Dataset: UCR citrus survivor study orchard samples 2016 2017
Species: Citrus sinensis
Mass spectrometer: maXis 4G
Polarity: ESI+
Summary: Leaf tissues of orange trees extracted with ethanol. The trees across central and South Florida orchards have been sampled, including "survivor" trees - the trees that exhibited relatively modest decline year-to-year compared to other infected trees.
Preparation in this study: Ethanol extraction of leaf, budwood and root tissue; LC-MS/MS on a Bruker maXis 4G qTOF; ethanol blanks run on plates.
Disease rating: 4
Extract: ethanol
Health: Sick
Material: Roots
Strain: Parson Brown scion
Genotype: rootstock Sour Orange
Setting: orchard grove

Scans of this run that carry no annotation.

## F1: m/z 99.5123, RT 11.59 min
> 88.004/30
> 97.009/100

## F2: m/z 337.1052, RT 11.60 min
> 107.955/65
> 162.909/53
> 170.123/50
> 242.862/35
> 256.146/88
> 280.914/91
> 311.870/53
> 321.308/74
> 329.890/100
> 335.118/82
> 335.198/44
> 335.220/50
> 335.291/88

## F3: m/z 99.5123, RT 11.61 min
> 83.996/27
> 88.001/23
> 88.016/25
> 96.013/24
> 97.010/100

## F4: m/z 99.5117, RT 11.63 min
> 88.003/89
> 88.091/15
> 89.002/18
> 97.009/100

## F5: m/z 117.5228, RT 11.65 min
> 76.933/100

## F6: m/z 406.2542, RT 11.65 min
> 80.947/12
> 85.027/22
> 97.032/17
> 98.033/14
> 121.094/11
> 123.050/15
> 127.038/36
> 141.986/11
> 145.051/100
> 155.021/12
> 164.081/13
> 177.043/17
> 206.042/20
> 213.009/15
> 221.030/11
> 238.982/12
> 243.100/11
> 283.094/11
> 325.179/11
> 345.238/13
> 375.239/13
> 384.163/12
> 384.235/22
> 384.772/22
> 385.736/54
> 386.246/81
> 386.740/34
> 386.967/13
> 387.740/14
> 390.722/13
> 394.232/19
> 394.744/65
> 395.178/11
> 395.249/39
> 395.749/29
> 396.749/17

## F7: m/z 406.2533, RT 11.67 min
> 88.047/12
> 98.033/16
> 130.986/10
> 140.082/11
> 145.055/26
> 180.000/12
> 180.037/12
> 181.028/11
> 185.022/11
> 186.888/12
> 209.019/14
> 233.084/11
> 243.096/11
> 245.078/11
> 246.125/12
> 269.070/10
> 310.851/11
> 314.972/10
> 326.812/11
> 342.820/17
> 383.652/11
> 384.249/14
> 384.771/15
> 385.241/13
> 385.743/58
> 385.943/22
> 386.147/11
> 386.247/16
> 386.985/23
> 387.233/17
> 394.743/100
> 395.242/20
> 395.741/43
> 396.245/11
> 396.747/49
> 397.249/16

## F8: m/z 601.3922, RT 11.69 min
> 158.972/3
> 159.117/2
> 206.045/3
> 207.105/2
> 243.146/2
> 245.125/2
> 255.102/2
> 257.081/2
> 269.089/3
> 283.093/4
> 313.141/6
> 314.154/3
> 325.148/14
> 326.154/2
> 327.150/2
> 339.165/11
> 346.243/2
> 353.172/3
> 353.213/5
> 381.207/100
> 382.167/3
> 382.213/27
> 383.222/2
> 601.389/58

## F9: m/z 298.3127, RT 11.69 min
> 91.056/10
> 109.064/9
> 115.964/10
> 162.908/10
> 175.032/22
> 178.924/7
> 184.891/6
> 202.866/5
> 211.920/9
> 215.880/9
> 230.100/6
> 233.895/12
> 241.087/9
> 252.860/8
> 252.909/9
> 254.244/12
> 256.915/7
> 258.274/7
> 258.921/9
> 278.927/6
> 296.237/6
> 296.289/21
> 298.314/100

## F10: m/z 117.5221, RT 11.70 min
> 75.036/100
> 93.952/97
> 96.940/65

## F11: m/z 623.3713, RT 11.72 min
> 95.001/4
> 190.903/3
> 214.170/3
> 214.989/3
> 221.987/2
> 229.924/3
> 255.124/2
> 255.907/4
> 288.955/2
> 294.828/2
> 329.133/2
> 336.183/3
> 352.832/3
> 389.174/3
> 403.109/3
> 403.190/74
> 404.148/2
> 404.193/11
> 405.186/6
> 407.665/3
> 427.240/2
> 436.658/2
> 462.115/2
> 522.898/2
> 524.253/3
> 540.008/3
> 541.310/3
> 554.893/2
> 558.019/2
> 584.603/3
> 591.402/2
> 598.843/2
> 607.770/2
> 613.189/2
> 620.881/2
> 623.370/100

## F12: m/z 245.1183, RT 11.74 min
> 105.034/8
> 116.970/6
> 124.089/5
> 128.070/5
> 143.091/9
> 148.088/6
> 151.187/8
> 156.890/5
> 160.083/5
> 174.027/6
> 177.053/4
> 181.062/5
> 187.035/7
> 189.058/30
> 190.058/6
> 214.101/5
> 215.068/6
> 221.150/7
> 221.899/4
> 226.108/5
> 227.065/5
> 228.898/5
> 237.877/5
> 242.797/3
> 245.120/100

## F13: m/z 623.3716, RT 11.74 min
> 80.946/11
> 166.046/8
> 184.887/11
> 199.118/9
> 226.917/8
> 229.920/10
> 230.050/10
> 243.169/9
> 243.218/14
> 252.879/9
> 254.892/8
> 268.997/11
> 269.911/9
> 280.099/12
> 282.063/10
> 314.274/9
> 324.806/9
> 345.212/9
> 354.824/10
> 366.885/8
> 368.255/10
> 384.750/12
> 403.192/59
> 404.192/25
> 422.172/12
> 452.718/10
> 456.923/13
> 477.982/8
> 527.805/10
> 538.043/10
> 557.671/8
> 586.972/14
> 607.490/9
> 620.365/13
> 621.361/9
> 623.372/100

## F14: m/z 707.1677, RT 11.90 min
> 87.043/1
> 150.027/1
> 223.063/2
> 224.044/2
> 225.041/4
> 227.018/1
> 227.045/2
> 243.102/1
> 283.043/3
> 285.009/3
> 287.010/2
> 297.082/1
> 299.066/6
> 301.060/3
> 317.104/2
> 337.106/1
> 352.808/1
> 355.069/4
> 356.074/2
> 357.071/1
> 359.068/1
> 359.851/2
> 361.027/2
> 362.032/2
> 371.114/2
> 372.103/5
> 373.100/6
> 374.104/2
> 391.057/1
> 430.085/1
> 431.086/3
> 440.782/2
> 446.131/2
> 447.117/3
> 448.115/2
> 707.168/100

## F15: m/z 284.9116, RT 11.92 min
> 77.008/4
> 115.969/8
> 116.971/6
> 128.154/6
> 159.883/4
> 207.213/4
> 215.895/5
> 217.880/7
> 228.893/5
> 230.077/4
> 230.873/4
> 233.902/19
> 235.897/7
> 236.898/5
> 238.880/9
> 241.897/6
> 243.890/18
> 245.885/10
> 251.905/8
> 256.891/14
> 259.868/5
> 259.902/6
> 261.896/100
> 261.987/4
> 262.895/23
> 263.889/31
> 264.899/5
> 279.906/79
> 280.907/13
> 281.901/33
> 281.957/5
> 282.284/5
> 283.157/9
> 283.232/7
> 283.283/15
> 284.914/18

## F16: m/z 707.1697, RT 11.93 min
> 176.047/1
> 223.064/2
> 224.068/1
> 225.055/3
> 228.041/1
> 237.050/1
> 265.020/1
> 281.034/1
> 286.006/1
> 287.015/2
> 299.064/2
> 300.055/1
> 301.062/3
> 310.053/2
> 355.065/3
> 356.072/3
> 357.065/4
> 358.083/1
> 359.028/1
> 371.102/5
> 372.100/5
> 373.098/2
> 374.101/1
> 390.114/1
> 431.089/2
> 445.123/2
> 446.121/2
> 447.120/2
> 448.121/2
> 520.153/2
> 521.149/1
> 607.570/1
> 686.413/1
> 703.928/1
> 705.506/1
> 707.168/100

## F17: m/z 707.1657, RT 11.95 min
> 81.034/8
> 142.984/5
> 184.884/5
> 221.134/5
> 225.062/5
> 229.885/8
> 267.174/6
> 285.005/10
> 288.094/5
> 299.055/5
> 313.261/5
> 318.757/6
> 326.871/5
> 331.271/6
> 337.118/5
> 355.071/5
> 360.026/8
> 372.087/5
> 373.102/12
> 392.179/6
> 429.131/6
> 431.213/5
> 443.543/7
> 466.785/5
> 536.406/5
> 537.031/5
> 550.809/5
> 577.523/7
> 578.502/6
> 602.390/6
> 606.417/5
> 622.572/5
> 649.694/8
> 688.629/5
> 703.824/6
> 707.166/100

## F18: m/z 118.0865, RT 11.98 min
> 103.949/5
> 118.086/100

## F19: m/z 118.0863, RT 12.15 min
> 116.971/26
> 117.066/2
> 117.957/16
> 118.060/4
> 118.086/100
> 118.123/2

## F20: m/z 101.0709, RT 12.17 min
> 89.127/7
> 101.070/100

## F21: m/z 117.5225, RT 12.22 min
> 74.936/81
> 92.948/62
> 94.945/100

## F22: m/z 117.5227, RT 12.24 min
> 76.933/100
> 102.943/69

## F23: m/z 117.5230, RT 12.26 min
> 76.927/76
> 94.944/62
> 111.960/100
> 115.970/53

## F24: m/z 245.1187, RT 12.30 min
> 80.949/9
> 105.076/16
> 124.086/10
> 135.140/8
> 144.090/8
> 157.104/8
> 162.904/14
> 170.071/7
> 171.006/12
> 173.096/8
> 175.033/8
> 184.051/8
> 184.091/11
> 185.061/10
> 187.040/8
> 188.049/5
> 189.054/21
> 202.070/10
> 203.890/11
> 213.097/9
> 215.888/9
> 228.897/14
> 238.880/6
> 245.120/100

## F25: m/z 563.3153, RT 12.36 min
> 107.084/3
> 135.119/4
> 185.174/3
> 208.914/4
> 217.044/3
> 240.885/3
> 270.087/3
> 273.978/3
> 284.814/3
> 299.308/3
> 300.098/3
> 310.315/6
> 336.115/3
> 337.108/4
> 340.056/3
> 345.235/3
> 352.802/6
> 378.790/5
> 388.379/3
> 390.185/3
> 403.191/55
> 403.239/4
> 404.199/9
> 405.194/7
> 420.964/3
> 422.801/3
> 436.779/4
> 476.332/3
> 497.992/3
> 516.659/4
> 545.039/4
> 560.298/3
> 560.405/3
> 561.328/6
> 561.756/3
> 563.312/100

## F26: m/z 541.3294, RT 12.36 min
> 158.987/3
> 162.906/4
> 200.863/3
> 207.068/3
> 211.082/3
> 215.134/2
> 217.071/2
> 227.108/2
> 248.245/3
> 250.259/3
> 256.173/2
> 265.154/2
> 269.075/3
> 283.097/6
> 293.189/2
> 294.104/2
> 297.148/7
> 306.846/2
> 311.159/4
> 314.146/3
> 325.146/9
> 325.217/3
> 326.148/5
> 339.164/6
> 340.162/3
> 345.249/4
> 354.215/2
> 381.141/3
> 381.207/100
> 381.270/2
> 382.214/27
> 383.220/4
> 508.348/2
> 538.552/3
> 539.528/4
> 541.333/58

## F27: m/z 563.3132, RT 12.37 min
> 90.966/5
> 101.074/6
> 149.129/5
> 158.964/5
> 187.082/5
> 282.251/6
> 282.288/16
> 282.899/6
> 290.130/6
> 303.017/5
> 303.185/5
> 310.231/9
> 310.315/6
> 314.044/6
> 333.026/10
> 347.789/9
> 384.778/5
> 387.738/6
> 389.968/13
> 392.777/5
> 403.190/58
> 404.183/18
> 405.197/5
> 421.338/7
> 449.788/5
> 456.737/7
> 473.728/6
> 494.322/6
> 501.171/5
> 508.730/5
> 511.367/6
> 554.801/6
> 560.525/6
> 561.108/5
> 561.325/6
> 563.316/100

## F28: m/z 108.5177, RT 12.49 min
> 90.119/100
> 97.133/35
> 98.088/84

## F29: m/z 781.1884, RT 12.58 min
> 167.058/4
> 168.961/3
> 223.064/10
> 224.075/5
> 225.045/8
> 226.047/5
> 227.041/5
> 241.076/3
> 265.022/4
> 281.058/4
> 283.038/6
> 285.007/6
> 286.012/8
> 298.092/4
> 299.039/5
> 299.064/9
> 301.062/6
> 305.017/4
> 325.726/4
> 355.064/10
> 356.070/7
> 357.073/7
> 358.055/4
> 359.029/5
> 360.031/4
> 371.099/19
> 372.100/13
> 373.103/12
> 429.105/4
> 445.123/3
> 447.122/10
> 448.082/4
> 777.566/6
> 778.244/7
> 779.229/4
> 781.188/100

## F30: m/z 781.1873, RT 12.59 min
> 167.055/3
> 184.074/3
> 223.064/14
> 225.042/8
> 226.037/2
> 268.980/3
> 285.011/5
> 286.014/2
> 287.170/2
> 299.063/13
> 300.073/2
> 301.058/3
> 335.157/2
> 343.004/2
> 355.070/2
> 356.075/5
> 357.070/11
> 359.029/7
> 368.747/2
> 371.098/12
> 372.108/7
> 373.097/5
> 430.090/3
> 445.126/6
> 446.126/2
> 447.120/7
> 448.127/3
> 481.747/2
> 504.132/2
> 507.196/2
> 520.154/2
> 521.131/3
> 777.238/3
> 778.238/8
> 779.227/4
> 781.188/100

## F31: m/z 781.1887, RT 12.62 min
> 110.069/9
> 132.985/8
> 142.943/16
> 149.056/9
> 184.076/17
> 188.049/9
> 221.090/7
> 225.043/13
> 226.945/8
> 246.950/7
> 255.102/8
> 258.166/10
> 259.182/8
> 267.003/7
> 285.012/12
> 285.115/9
> 299.073/12
> 303.025/8
> 308.332/9
> 357.072/8
> 359.033/9
> 360.042/7
> 371.095/10
> 372.062/10
> 372.101/9
> 373.096/18
> 446.125/13
> 447.116/20
> 469.334/8
> 576.591/10
> 613.085/9
> 636.468/8
> 674.067/9
> 739.699/9
> 777.553/7
> 781.194/100

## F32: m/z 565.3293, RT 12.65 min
> 90.970/6
> 107.963/4
> 132.986/5
> 156.974/4
> 157.062/5
> 180.889/5
> 184.886/4
> 185.986/4
> 206.155/4
> 223.913/4
> 258.891/4
> 276.055/4
> 282.275/23
> 294.935/4
> 299.307/5
> 310.320/15
> 321.200/5
> 328.341/4
> 339.113/5
> 346.788/4
> 354.149/5
> 369.198/4
> 400.820/6
> 408.239/4
> 409.978/4
> 413.121/4
> 424.739/6
> 479.257/5
> 490.246/6
> 533.037/5
> 537.797/8
> 540.959/6
> 553.742/4
> 563.443/4
> 563.498/8
> 565.331/100

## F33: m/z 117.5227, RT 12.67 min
> 76.038/100
> 115.969/91

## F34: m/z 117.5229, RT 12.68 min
> 74.938/100

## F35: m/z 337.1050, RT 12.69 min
> 82.945/7
> 111.115/8
> 135.116/10
> 140.066/6
> 159.118/6
> 177.089/7
> 184.893/7
> 190.898/11
> 242.850/11
> 262.874/5
> 270.864/10
> 289.134/10
> 309.901/6
> 312.878/10
> 317.750/7
> 330.891/4
> 334.905/9
> 335.184/7
> 335.257/11
> 337.108/100

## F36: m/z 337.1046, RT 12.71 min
> 109.075/11
> 153.090/11
> 191.848/14
> 203.080/20
> 234.139/5
> 250.870/9
> 273.273/14
> 300.804/8
> 304.368/15
> 306.874/5
> 310.878/9
> 311.109/8
> 313.016/8
> 329.889/6
> 331.882/6
> 335.098/7
> 335.218/8
> 337.109/100

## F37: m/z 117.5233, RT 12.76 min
> 94.940/82
> 100.057/100

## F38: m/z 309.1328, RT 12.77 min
> 80.947/9
> 90.976/11
> 155.088/8
> 156.991/14
> 158.963/9
> 180.006/10
> 194.019/8
> 205.017/11
> 209.076/8
> 220.908/9
> 230.131/8
> 235.122/12
> 236.088/9
> 242.854/10
> 255.139/13
> 258.870/5
> 267.099/8
> 291.203/13
> 309.131/100

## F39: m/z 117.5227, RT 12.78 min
> 76.928/100
> 92.939/47
> 93.957/75
> 96.948/58

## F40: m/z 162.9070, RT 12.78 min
> 81.072/33
> 107.066/63
> 110.073/61
> 117.980/67
> 122.068/41
> 124.063/52
> 126.014/46
> 135.991/54
> 147.089/22
> 162.910/100
